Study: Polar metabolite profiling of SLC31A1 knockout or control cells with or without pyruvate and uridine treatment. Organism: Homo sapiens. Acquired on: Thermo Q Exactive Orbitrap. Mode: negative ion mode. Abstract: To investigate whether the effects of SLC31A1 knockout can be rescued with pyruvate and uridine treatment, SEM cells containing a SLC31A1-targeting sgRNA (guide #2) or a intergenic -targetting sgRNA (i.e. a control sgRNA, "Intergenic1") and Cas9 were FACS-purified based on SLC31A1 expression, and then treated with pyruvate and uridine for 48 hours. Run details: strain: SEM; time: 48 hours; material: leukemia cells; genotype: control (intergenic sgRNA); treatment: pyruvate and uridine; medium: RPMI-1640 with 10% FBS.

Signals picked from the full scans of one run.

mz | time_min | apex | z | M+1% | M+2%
505.065 | 7.55 | 8.5e4 | - | - | -
95.980 | 7.55 | 2.2e5 | - | - | -
390.049 | 7.55 | 1.5e5 | - | - | -
197.977 | 7.55 | 1.4e5 | - | - | -
130.051 | 7.55 | 1.3e5 | - | - | -
153.990 | 7.55 | 1.2e5 | - | - | -
272.944 | 7.55 | 1.1e5 | - | - | -
76.970 | 7.58 | 3.8e5 | - | - | -
86.025 | 7.58 | 2.7e5 | - | - | -
91.022 | 7.58 | 2.5e5 | - | - | -
219.175 | 7.58 | 1.8e5 | - | - | -
277.145 | 7.58 | 7.4e4 | - | - | -
211.025 | 7.58 | 7.0e4 | - | - | -
403.061 | 7.60 | 2.1e5 | - | - | -
375.057 | 7.60 | 1.4e5 | - | - | -
80.965 | 7.60 | 1.2e6 | - | - | -
165.019 | 7.60 | 2.8e5 | - | - | -
331.048 | 7.60 | 2.0e5 | - | - | -
93.035 | 7.60 | 1.7e5 | - | - | -
151.997 | 7.60 | 1.4e5 | - | - | -
172.958 | 7.60 | 1.3e5 | - | - | -
571.077 | 7.60 | 1.2e5 | - | - | -
445.100 | 7.60 | 1.2e5 | - | - | -
475.054 | 7.60 | 8.7e4 | - | - | -
458.040 | 7.60 | 6.9e4 | - | - | -
432.084 | 7.63 | 2.9e5 | - | - | -
179.056 | 7.63 | 1.9e5 | - | - | -
272.089 | 7.63 | 1.9e5 | - | - | -
262.057 | 7.63 | 1.9e5 | - | - | -
153.991 | 7.63 | 1.4e5 | - | - | -
154.003 | 7.63 | 1.2e5 | - | - | -
132.019 | 7.63 | 8.7e4 | - | - | -
301.057 | 7.65 | 1.1e5 | - | - | -
234.062 | 7.65 | 1.9e5 | - | - | -
381.079 | 7.65 | 1.2e5 | - | - | -
201.088 | 7.65 | 9.9e4 | - | - | -
115.076 | 7.65 | 9.9e4 | - | - | -
84.009 | 7.65 | 9.8e4 | - | - | -
129.056 | 7.65 | 8.4e4 | - | - | -
124.040 | 7.65 | 7.8e4 | - | - | -
163.080 | 7.65 | 7.6e4 | - | - | -
433.080 | 7.68 | 1.2e6 | 1 | 17 | 12
381.049 | 7.68 | 7.9e5 | 1 | 15 | -
391.089 | 7.68 | 6.0e5 | - | - | -
327.048 | 7.68 | 4.9e5 | - | - | -
362.041 | 7.68 | 4.6e5 | - | - | -
363.074 | 7.68 | 4.6e5 | 1 | 8 | -
378.049 | 7.68 | 3.6e5 | - | - | -
153.067 | 7.68 | 3.2e5 | - | - | -
477.069 | 7.68 | 3.1e5 | 1 | 20 | -
376.050 | 7.68 | 3.1e5 | - | - | -
110.025 | 7.68 | 2.9e5 | - | - | -
295.067 | 7.68 | 2.4e5 | - | - | -
380.052 | 7.68 | 2.0e5 | - | - | -
229.959 | 7.68 | 1.7e5 | - | - | -
345.028 | 7.68 | 1.5e5 | - | - | -
402.992 | 7.68 | 1.3e5 | 1 | 18 | -
465.070 | 7.68 | 1.1e5 | - | - | -
361.058 | 7.68 | 1.1e5 | - | - | -
112.004 | 7.68 | 9.6e4 | - | - | -
379.069 | 7.68 | 9.6e4 | - | - | -
305.069 | 7.68 | 8.4e4 | - | - | -
360.094 | 7.68 | 8.4e4 | - | - | -
419.084 | 7.70 | 2.5e5 | 1 | 23 | -
362.079 | 7.70 | 1.3e5 | - | - | -
191.056 | 7.70 | 5.8e5 | - | - | -
174.013 | 7.70 | 5.2e5 | 1 | 17 | -
189.052 | 7.70 | 2.1e5 | - | - | -
255.062 | 7.70 | 1.9e5 | - | - | -
495.080 | 7.70 | 1.7e5 | 1 | 25 | -
173.046 | 7.70 | 1.5e5 | - | - | -
351.074 | 7.70 | 1.3e5 | - | - | -
212.002 | 7.70 | 1.2e5 | - | - | -
247.994 | 7.70 | 1.1e5 | - | - | -
87.045 | 7.70 | 8.0e4 | - | - | -
164.056 | 7.70 | 7.6e4 | - | - | -
262.018 | 7.72 | 1.2e5 | - | - | -
160.992 | 7.73 | 5.1e5 | - | - | -
353.009 | 7.73 | 4.9e5 | 1 | 16 | -
111.020 | 7.73 | 1.7e5 | - | - | -
396.971 | 7.73 | 1.3e5 | - | - | -
182.046 | 7.73 | 8.7e4 | - | - | -
391.052 | 7.73 | 7.3e4 | - | - | -
389.073 | 7.75 | 6.3e5 | 1 | 20 | -
425.094 | 7.75 | 2.1e5 | - | - | -
395.064 | 7.75 | 1.6e5 | - | - | -
99.009 | 7.75 | 1.0e6 | - | - | -
276.041 | 7.75 | 5.3e5 | - | - | -
362.055 | 7.75 | 4.7e5 | - | - | -
249.042 | 7.75 | 3.0e5 | - | - | -
263.041 | 7.75 | 2.9e5 | - | - | -
223.046 | 7.75 | 2.7e5 | - | - | -
364.041 | 7.75 | 2.2e5 | - | - | -
380.065 | 7.75 | 1.8e5 | - | - | -
377.053 | 7.75 | 1.8e5 | - | - | -
305.024 | 7.75 | 1.3e5 | - | - | -
337.078 | 7.75 | 1.3e5 | - | - | -
202.036 | 7.75 | 1.3e5 | - | - | -
176.028 | 7.75 | 1.2e5 | - | - | -
392.092 | 7.75 | 1.1e5 | - | - | -
